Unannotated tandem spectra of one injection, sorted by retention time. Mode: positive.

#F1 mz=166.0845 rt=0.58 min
84.9605:11 120.0808:100 131.0459:4 149.0642:4 166.0869:42

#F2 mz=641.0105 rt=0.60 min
209.1275:45 248.9421:24 254.0276:29 265.1183:33 265.9470:27 291.9270:22 297.9648:42 299.0377:29 309.8915:27 328.1042:36 373.0827:34 406.9707:29 412.5002:34 460.0151:31 504.0213:27 518.0001:24 518.9492:24 550.2596:36 562.0080:24 583.1371:27 595.9700:27 596.4290:25 601.5273:24 601.9550:24 602.0133:100 603.0259:84 635.1716:48 641.0126:89

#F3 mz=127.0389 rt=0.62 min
84.9446:10 84.9607:52 85.0308:10 85.9602:8 97.9954:7 101.0312:15 102.9725:15 108.9548:6 110.0600:8 115.9931:7 127.0372:100

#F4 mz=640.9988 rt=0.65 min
204.0822:34 215.0172:25 241.9681:37 246.9473:27 265.1083:34 289.9381:32 291.9850:23 307.9389:29 318.9858:32 332.9613:52 365.1214:37 369.1130:57 430.0538:25 435.0963:33 438.8506:34 439.9725:27 451.2141:30 498.5033:25 518.9409:28 520.7118:37 538.2330:33 538.2808:37 565.0004:30 582.0230:28 602.0240:100 609.0789:25 622.0141:33 640.9961:48

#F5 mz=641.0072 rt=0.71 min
157.0601:11 168.0732:13 186.9377:11 227.9281:17 245.9389:15 329.9586:16 337.1987:25 338.9957:13 350.3914:20 350.9859:13 436.8985:15 452.0718:17 464.9743:14 470.9183:13 479.0582:11 508.8360:12 526.0873:15 534.3293:13 538.9764:11 557.5983:16 562.0166:19 582.0357:20 602.0265:54 611.7878:12 621.2973:13 622.0294:27 625.8362:12 641.0070:100

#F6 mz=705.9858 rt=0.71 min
84.9128:6 192.9946:7 212.0448:7 245.9481:6 331.9473:4 365.8410:4 391.9600:4 397.7198:5 398.4781:5 398.7449:7 414.5008:7 452.3109:5 460.8734:7 470.2073:5 511.8734:7 516.0462:5 559.1409:5 600.0034:8 601.9947:5 602.0466:7 605.8255:6 622.0294:11 629.7166:5 644.0110:100 645.0129:11 663.9810:5 685.6545:5 685.9268:5

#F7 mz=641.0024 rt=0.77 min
138.0566:11 140.9843:9 147.0134:15 191.0282:10 204.0848:12 266.9227:9 281.9871:12 351.9983:10 381.0374:9 406.4310:17 413.1294:9 413.9468:12 420.9384:9 467.0013:9 469.0267:9 474.0034:9 478.0179:15 479.0200:11 482.9388:9 510.6805:12 517.0580:10 551.6069:12 553.1317:14 562.0012:17 602.0357:23 618.5619:12 621.9084:9 641.0032:100

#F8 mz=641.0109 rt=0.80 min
123.0560:14 235.1032:15 288.8745:12 290.9339:27 296.9964:17 304.9119:17 310.9259:14 349.8776:13 389.3616:12 393.9610:16 396.9680:13 397.0070:12 407.9705:13 435.9810:17 453.9510:15 462.0187:15 500.9042:20 545.6367:12 549.7573:12 551.6039:12 555.5483:13 577.1965:14 601.4782:14 602.0165:28 602.0490:24 603.0226:19 622.0392:19 641.0129:100

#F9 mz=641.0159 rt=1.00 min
210.9158:34 214.9333:34 247.9219:34 262.1315:52 296.1570:43 299.9355:41 307.9434:39 331.1977:34 348.9269:48 350.9795:34 380.0107:69 385.6902:64 387.0258:52 457.8510:46 462.9592:52 514.1295:46 517.9872:36 520.0296:52 521.9059:46 527.5950:49 536.4242:43 561.0059:34 562.0163:41 582.0068:51 595.4297:48 595.8961:43 602.0253:100 637.9763:49

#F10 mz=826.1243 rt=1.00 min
134.9967:8 148.9715:5 203.0580:5 205.0962:9 232.8949:5 236.0268:6 318.9404:5 330.9064:6 331.9516:5 353.9608:6 369.3795:5 371.9431:7 413.0140:5 430.8627:6 435.9807:5 472.9973:6 475.9843:7 491.5544:5 554.4022:8 558.0104:5 581.0944:5 622.0286:100 623.0275:20 630.4615:5 643.9855:5 645.7213:6 706.8198:8 764.7207:7

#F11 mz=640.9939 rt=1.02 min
83.0218:34 167.1177:36 212.9738:32 237.1077:32 271.1118:38 274.9302:38 283.9115:31 314.9501:34 337.1012:26 337.1768:26 350.9508:32 381.0318:30 454.0002:35 475.4291:31 482.8131:32 485.0139:26 491.0259:39 500.0983:34 515.1442:29 516.6220:28 527.0062:35 555.1562:29 571.0738:36 588.7476:29 592.1736:31 602.0295:100 603.0334:77 630.9999:31

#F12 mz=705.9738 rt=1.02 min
180.0450:4 181.9510:4 209.0875:5 249.9730:5 267.8664:4 274.9347:7 311.0941:5 354.0089:5 357.2286:8 362.9608:5 372.9511:5 385.9879:4 392.0247:5 436.0001:5 450.0538:5 528.7157:5 581.7686:4 591.1515:5 601.9409:6 602.0521:4 621.1114:5 622.0222:11 640.1096:6 644.0131:100 645.0120:13 675.5820:5

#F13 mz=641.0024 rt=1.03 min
97.9879:28 167.0920:16 242.0318:20 242.9636:17 243.1090:17 246.9656:22 262.0060:20 262.8837:20 268.9798:18 311.9975:17 329.0050:21 351.9397:17 383.2058:18 390.3815:24 437.9898:19 446.9648:17 465.1463:18 478.0072:23 498.2605:18 508.3809:24 518.0144:20 551.2834:17 581.9957:23 602.0225:45 603.0215:31 618.9887:26 630.9955:17 641.0021:100

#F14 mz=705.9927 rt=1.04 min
201.0068:8 240.9688:8 248.9957:7 268.9677:7 281.0034:7 321.0615:6 324.9904:8 335.1858:8 357.9323:8 385.0245:7 407.0758:8 436.8255:6 447.9353:6 455.9834:8 489.0077:7 519.0214:6 520.0225:6 535.5601:11 562.0303:7 566.1113:7 602.0252:21 612.4042:7 619.9758:7 622.0289:8 644.0119:100 644.9425:10 645.0098:38 704.0014:7

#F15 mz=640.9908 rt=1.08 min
215.9213:42 284.0038:46 316.9535:40 330.3939:56 330.9286:54 346.9543:40 347.0505:54 365.1234:62 394.8241:54 395.9518:50 439.7574:46 456.9196:50 470.3417:44 475.9844:40 495.0735:67 504.1118:50 509.2481:40 511.0550:56 522.9560:62 539.3595:58 540.8339:44 544.0296:50 579.6122:50 593.1958:44 602.0212:100 602.0727:63 605.0250:50 626.8155:44

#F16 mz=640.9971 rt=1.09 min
161.9477:9 186.9232:11 206.9844:15 212.9732:12 242.9259:11 248.9843:10 254.9532:10 274.9354:15 287.9446:13 353.9951:13 354.1828:13 364.9816:10 429.9204:11 443.4758:16 445.8442:10 453.1505:9 469.5271:11 502.5316:12 559.9214:13 561.9947:10 563.7238:10 594.0995:13 600.1128:14 602.0248:49 603.0214:19 622.0191:21 635.9895:10 640.9980:100

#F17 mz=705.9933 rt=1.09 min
211.0668:10 216.9915:10 322.9977:10 353.9010:7 380.1357:7 394.9731:5 401.0781:7 432.1255:6 438.0002:7 452.8836:7 500.1830:5 538.0026:7 552.4594:5 561.8926:9 586.0353:6 593.5020:6 600.9863:7 601.9474:5 602.0351:7 622.0389:9 623.0248:5 635.9509:9 641.0212:6 643.8994:8 644.0179:100 645.0009:13 685.9806:7 703.9758:7

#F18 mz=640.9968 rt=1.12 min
208.0586:13 228.9111:11 243.9499:13 312.0195:14 332.2235:17 359.2472:12 373.9661:11 409.9799:13 423.0780:12 432.0373:12 440.4945:12 474.5008:13 493.0639:15 508.0236:19 513.0964:13 518.0068:20 521.1970:11 530.0975:12 538.1570:17 539.5620:16 540.0065:17 582.0168:24 593.5237:13 599.7321:11 602.0290:93 617.9934:13 622.0610:13 641.0060:100

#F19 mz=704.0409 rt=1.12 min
80.9504:7 246.9244:6 270.9219:5 287.9988:6 333.9579:7 337.0945:6 338.0098:10 339.1895:8 352.9676:8 360.7555:5 381.0151:7 429.3507:6 435.9739:7 458.8134:8 469.1762:8 470.0803:7 512.1730:7 517.9787:6 521.0258:7 547.9732:9 567.0559:6 582.0307:9 602.0170:16 602.1301:8 622.0475:12 640.9517:6 644.0118:100 644.9966:16

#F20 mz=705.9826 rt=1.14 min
195.0305:5 214.9781:6 248.9128:7 295.1955:9 325.2348:7 357.2396:6 363.9560:5 368.9669:6 409.9731:6 430.9708:6 435.9823:6 438.8934:5 439.9812:5 484.9044:5 515.0159:5 519.9995:6 602.0146:13 604.0140:6 612.6551:7 617.2648:6 622.0350:14 644.0089:100 645.0396:8 670.9224:5 690.7751:5 703.2169:5 703.9709:6 705.9910:28

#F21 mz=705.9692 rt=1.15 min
157.0839:8 173.0072:6 270.9814:9 275.9283:6 326.3622:7 336.4075:7 361.0763:8 394.9906:8 413.2078:9 422.9680:6 446.7489:6 469.3998:6 518.0040:15 525.1931:5 573.2148:7 582.0230:6 602.0089:14 605.5291:7 622.0256:8 643.0103:6 643.7283:6 644.0107:100 644.7180:6 645.0163:44 646.0150:10 685.9836:7 686.0155:7 696.9910:8

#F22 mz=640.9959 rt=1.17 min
224.9066:13 257.9640:12 331.2253:12 332.9440:18 333.7011:15 356.8910:13 404.0394:16 409.9212:17 437.9837:16 441.5417:18 475.0511:18 498.2553:19 501.9811:19 502.0165:16 513.8679:13 518.0051:16 547.7964:13 580.8626:13 582.0071:17 601.8317:23 602.0290:82 602.8537:17 604.0378:14 606.8942:15 610.3608:14 638.1217:16 639.1229:19 641.0048:100

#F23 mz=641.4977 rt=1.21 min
144.9885:25 191.9583:20 203.1096:23 204.9713:22 335.9584:23 337.1068:18 355.9487:25 371.9777:20 392.7289:19 394.9574:24 399.9116:19 409.0596:20 423.8869:21 428.0526:24 428.1750:27 435.0038:19 440.9603:19 455.2764:21 463.7552:19 499.9968:19 575.8364:21 582.0027:22 582.0355:23 596.3969:19 602.0231:100 637.9781:24 639.2377:30 641.4988:35

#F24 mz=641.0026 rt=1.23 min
166.0956:26 243.9361:25 247.9345:20 269.9341:21 273.0288:20 275.0485:24 303.0601:19 312.8459:26 339.8953:44 346.1564:19 350.9099:21 393.9744:21 394.0104:22 398.9030:23 418.1933:19 425.9079:33 427.9894:26 429.4942:23 435.9006:26 437.3739:30 455.9974:19 515.9874:20 518.0046:34 539.9767:23 559.9656:21 602.0237:100 637.9727:30 641.0112:33

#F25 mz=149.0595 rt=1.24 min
85.0464:8 99.0037:8 112.9940:6 116.0043:10 121.0411:7 126.9974:10 130.0067:6 130.0807:6 131.9996:7 134.0436:5 149.0595:100

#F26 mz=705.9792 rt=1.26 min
83.0234:8 138.0561:5 140.0697:7 241.9340:5 294.9648:5 329.0693:5 333.9580:5 391.8603:6 396.8953:5 428.1082:5 429.4954:7 502.7823:7 503.3939:5 511.9806:6 583.0598:5 586.5374:5 602.0140:8 622.0239:6 623.0374:5 626.8009:6 641.0132:8 644.0148:100 645.0331:6 646.0104:9 650.0022:7 658.3846:7 703.9798:5 705.9814:16

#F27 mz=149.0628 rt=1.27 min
103.0545:6 105.0317:13 140.0298:7 146.0307:7 149.0595:100

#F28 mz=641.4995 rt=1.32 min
229.9541:11 245.9362:11 249.9347:15 278.8755:11 287.9355:11 310.9908:13 311.8518:10 341.1973:16 359.1137:15 369.2635:16 455.0300:11 475.9913:22 497.1606:15 498.2454:15 512.4566:14 518.0095:12 537.9791:13 541.9999:13 559.9544:13 581.9985:38 594.5002:11 602.0214:100 602.8314:12 622.4578:13 635.9464:11 637.8735:11 637.9941:16 641.5009:52

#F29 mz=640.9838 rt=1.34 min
140.0632:34 189.0197:50 204.0768:20 212.9078:20 241.9873:23 245.9751:21 289.9358:23 320.9059:20 323.0567:32 355.1943:38 359.7634:21 386.9563:21 407.1388:25 415.9216:20 421.9693:31 471.4826:25 517.9937:22 519.5154:25 533.9561:21 557.8232:21 559.7234:21 564.4759:23 581.9626:24 582.0159:50 583.0368:21 601.9824:31 602.0233:100 637.9220:26

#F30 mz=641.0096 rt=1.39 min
90.9770:10 200.0532:8 207.9200:10 248.9317:12 268.9252:9 280.0657:9 285.9464:7 335.0412:10 337.1024:9 370.9157:8 390.0010:7 409.9562:8 415.9767:9 448.8675:8 449.3338:8 460.9005:11 476.0248:8 495.0739:12 516.9375:9 520.9861:8 530.7595:8 534.3608:10 543.8703:8 602.0246:19 622.0205:12 623.0027:8 635.1837:8 641.0052:100

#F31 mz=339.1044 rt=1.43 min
110.0882:5 116.9798:5 147.0483:11 235.1223:4 274.0092:4 337.0528:12 337.1042:100 337.2091:6

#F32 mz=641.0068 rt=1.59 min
186.9665:15 231.0952:17 248.9595:17 249.0015:16 252.0167:20 257.1448:14 278.9673:18 304.0579:20 313.8531:33 314.8456:24 318.9750:15 349.9882:15 352.9420:15 365.1227:23 365.9867:18 500.0258:21 515.9427:20 524.6158:16 540.0132:28 541.0170:18 569.0449:16 588.9956:15 602.0189:38 632.7258:19 637.9705:25 638.2014:17 639.4147:15 640.9984:100

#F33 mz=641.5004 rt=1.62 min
177.0591:26 199.1814:23 205.0927:24 247.9318:26 265.9309:30 292.9342:27 311.9525:27 361.2579:28 380.4000:37 402.9237:29 423.4763:33 453.0637:33 453.0942:35 455.9262:29 485.9272:26 497.9996:24 498.1096:26 519.0047:24 539.9926:40 551.6443:24 557.9647:57 569.2266:28 582.0336:27 583.0341:34 601.5157:35 602.0175:100 639.3337:41 639.9423:23

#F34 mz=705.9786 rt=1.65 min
84.9099:10 183.9510:7 197.0095:7 231.0530:6 264.9363:6 287.9509:7 321.0764:7 338.1086:8 366.1322:9 386.9515:6 391.9870:7 420.1206:6 425.3939:10 428.4957:7 480.1872:6 503.7841:11 576.9874:8 582.0128:6 594.3684:10 596.0703:6 602.0264:11 609.1667:7 641.0373:8 643.8046:7 643.9523:11 644.0140:100 645.0158:23 705.9779:58

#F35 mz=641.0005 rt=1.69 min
161.0206:22 205.9574:15 248.9866:24 252.0965:19 257.9821:18 274.9271:15 275.0466:18 283.0984:15 311.8552:19 316.9329:17 338.1210:31 360.2235:17 382.9514:16 414.9266:19 438.8316:21 448.9456:19 453.0966:15 485.1193:18 519.9949:20 521.5004:21 538.0058:27 548.9390:15 559.8985:22 591.0869:24 601.9742:19 602.0250:84 617.9587:18 640.9957:100

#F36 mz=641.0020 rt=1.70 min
184.9674:19 212.8958:25 246.9167:21 247.9266:19 275.9243:19 279.0183:19 281.0553:24 286.8694:21 310.9380:20 352.9062:16 373.9691:22 477.9771:32 517.9994:24 523.4770:19 543.1844:17 561.9968:23 583.1690:27 598.0583:23 599.8716:20 601.9371:23 602.0381:63 603.0254:57 622.0370:32 622.1725:18 635.9525:17 637.0612:17 637.9418:18 641.0011:100

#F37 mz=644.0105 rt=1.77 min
165.0651:2 239.0320:4 244.9259:3 247.9317:3 283.1677:2 312.9659:3 314.0135:3 371.9779:2 373.9691:3 374.0885:2 391.1000:2 402.4918:2 420.0233:4 482.0612:3 488.0876:4 506.8282:2 517.0029:2 519.9769:2 527.1689:2 562.0295:3 581.9307:3 592.5071:2 602.0255:9 616.3026:2 622.0265:3 641.0031:12 641.5178:6 644.0094:100

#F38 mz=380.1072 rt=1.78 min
111.0550:26 128.0649:18 137.0307:20 179.0312:22 186.0750:19 200.0340:34 207.0916:31 221.0122:24 222.0140:25 231.9684:28 237.9723:33 242.0329:20 251.1650:23 259.0834:25 259.9037:34 292.9257:27 304.2225:32 310.1627:19 317.1618:23 320.1160:31 325.0532:25 331.2129:24 333.0865:19 351.1890:19 355.1828:25 361.0861:97 362.0846:48 380.1046:100

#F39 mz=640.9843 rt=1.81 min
124.9915:38 168.0654:30 198.0131:30 249.9495:39 265.1583:34 276.1760:39 297.1352:31 299.9833:35 333.9502:30 337.1984:31 362.1100:31 373.9591:41 380.9861:35 437.9796:35 441.0537:32 451.0471:38 477.9755:31 487.6732:31 513.5109:31 519.9995:32 534.9899:31 537.0382:32 548.0172:45 574.3322:36 602.0261:100 603.5974:32 622.0188:34 637.9767:47

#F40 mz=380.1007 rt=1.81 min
159.0438:59 171.0777:35 175.1485:55 203.0693:39 220.0439:31 238.9671:37 244.9242:41 248.9188:35 257.0296:35 277.9926:51 288.0253:33 298.0268:80 298.9480:45 311.1839:41 313.1967:76 325.0661:33 329.9672:35 331.2137:100 333.1062:63 346.0513:47 348.9183:67 356.1861:43 360.0071:73 361.0874:43 363.0952:35 378.0831:35

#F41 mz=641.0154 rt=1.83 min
110.0747:25 189.0807:30 208.9643:28 246.9346:38 308.9961:32 313.1487:19 332.1530:20 353.0576:27 369.0808:23 389.1639:33 416.0685:28 417.2068:23 429.2145:24 432.9840:21 441.5388:30 489.9844:18 491.5725:23 508.1639:24 528.5445:22 554.6505:21 564.0133:27 579.0205:23 582.0049:23 592.9732:19 595.9029:21 602.0225:100 603.1432:24 617.9693:23

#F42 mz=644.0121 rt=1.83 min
120.9790:2 200.0158:2 232.9174:2 246.9254:2 246.9509:2 334.9415:2 337.1097:2 339.0082:2 339.2251:2 418.1072:2 440.0522:3 481.1510:3 508.5110:2 513.8496:3 519.0230:2 538.7682:2 562.0218:4 567.1691:2 602.0220:2 604.5076:2 607.4714:2 611.0128:2 640.9534:4 641.0003:11 641.5004:2 641.7295:2 642.0034:2 644.0120:100

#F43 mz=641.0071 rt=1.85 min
212.9141:16 271.9699:14 272.9229:14 287.9427:14 310.9098:14 337.9117:14 349.0017:16 379.6546:17 467.9710:14 469.3329:14 489.3567:17 490.9629:17 505.4156:15 523.5535:35 533.0815:17 539.9792:16 548.5981:22 559.1781:19 564.0467:17 579.8990:14 599.1454:15 602.0212:82 604.1181:15 622.0350:24 623.0638:18 639.2875:27 639.3516:19 641.0103:100

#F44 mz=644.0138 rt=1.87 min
238.9586:3 270.7161:3 287.0396:3 309.1820:3 337.1008:3 338.9102:3 399.9027:3 415.9849:3 416.0510:3 427.8207:4 455.9642:3 477.9635:3 502.1132:3 504.1154:4 513.8439:4 518.0111:5 559.6350:3 582.0246:4 589.5580:4 600.3859:4 602.0230:6 615.9901:3 640.9379:3 641.0021:13 641.1696:3 641.4847:3 642.4967:4 644.0094:100

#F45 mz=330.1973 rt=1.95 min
86.0784:9 86.0949:45 87.1021:16 98.0661:16 110.0726:28 126.0548:30 149.0582:33 156.0746:70 156.1627:11 163.0399:21 168.0367:10 169.1353:23 173.1348:9 183.1496:84 184.1470:13 187.1451:9 195.1096:15 209.0766:10 211.1068:9 211.1417:75 212.1424:16 215.1390:12 225.1315:37 237.1349:30 274.1603:69 277.9262:16 294.1770:14 330.1999:100

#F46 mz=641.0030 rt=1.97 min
145.0168:16 194.9392:22 246.9215:15 250.9141:14 272.8515:22 299.0022:17 338.1137:20 352.0141:18 363.7366:17 365.1372:17 404.9220:15 408.0661:19 411.9448:20 431.0736:20 484.4668:16 488.9947:15 496.5293:19 516.1167:19 517.5430:22 518.0015:34 565.3339:22 577.9174:15 601.8105:16 602.0255:78 603.0421:17 622.0297:28 638.7947:29 641.0042:100

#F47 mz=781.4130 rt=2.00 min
126.0881:12 169.0954:11 187.1078:63 204.0803:11 229.1159:11 258.1483:15 324.0729:12 332.0753:13 355.1908:23 356.2074:10 367.1942:10 376.9678:12 392.2918:10 403.9211:10 427.0740:9 456.2639:9 529.1204:10 550.5539:10 552.3098:12 553.2935:14 554.3041:16 610.0292:11 614.5308:10 636.1163:10 643.9940:14 659.5840:9 682.3506:12 781.4092:100

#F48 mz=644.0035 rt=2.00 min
126.0698:3 155.1518:3 227.8923:3 245.9458:4 263.9462:3 269.0785:3 274.9308:4 331.0110:5 334.0124:4 362.9903:4 438.1110:3 463.8603:3 473.0304:4 478.0007:3 481.1703:3 519.9805:3 530.1133:3 537.9904:3 539.2349:4 561.9860:3 575.3413:3 581.9858:3 602.0165:4 602.0507:5 627.3181:3 640.6550:3 641.0092:13 644.0104:100

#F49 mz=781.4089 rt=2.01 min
141.1031:9 157.0494:9 157.0849:10 187.1068:32 199.1151:17 206.9636:9 268.1653:9 285.1427:10 314.1417:9 355.1919:38 367.1981:20 367.9914:10 377.1487:11 399.2169:9 425.2034:11 445.1005:12 492.1856:9 506.9219:11 541.9548:11 553.2988:24 553.3325:12 554.2909:10 595.3205:17 631.4259:10 644.0172:11 723.1570:14 778.7769:12 781.4052:100

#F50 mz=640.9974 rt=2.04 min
122.8927:25 161.0895:25 166.9083:26 201.0046:21 204.0764:23 211.1439:25 219.0134:24 299.9599:21 315.0311:25 364.9803:23 366.1613:21 415.0862:22 419.9846:23 452.8058:22 469.9723:22 503.8784:24 519.8982:22 520.3311:21 523.0762:21 542.0056:26 570.7341:24 590.1554:21 602.0256:100 603.0037:23 622.0365:31 631.0364:24 639.3090:22 641.0040:98

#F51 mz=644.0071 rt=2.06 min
138.0559:3 327.1409:2 335.2018:2 351.1176:2 393.9760:2 395.1348:2 440.0063:2 470.9564:2 484.0435:2 506.7890:3 514.1537:2 516.9738:2 517.6533:2 518.0067:2 533.4985:3 540.0034:2 553.8069:2 562.0143:3 602.0218:10 603.0301:2 623.6849:4 637.1050:3 637.9648:3 641.0112:13 641.5023:9 642.0111:5 642.3146:3 644.0145:100

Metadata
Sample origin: Homo sapiens
MS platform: impact
Method: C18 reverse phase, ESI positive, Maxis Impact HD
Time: day 24
Extract: ethanol-water (9:1)
Material: feces
Clinical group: healthy
Project: Malawi Legume Study
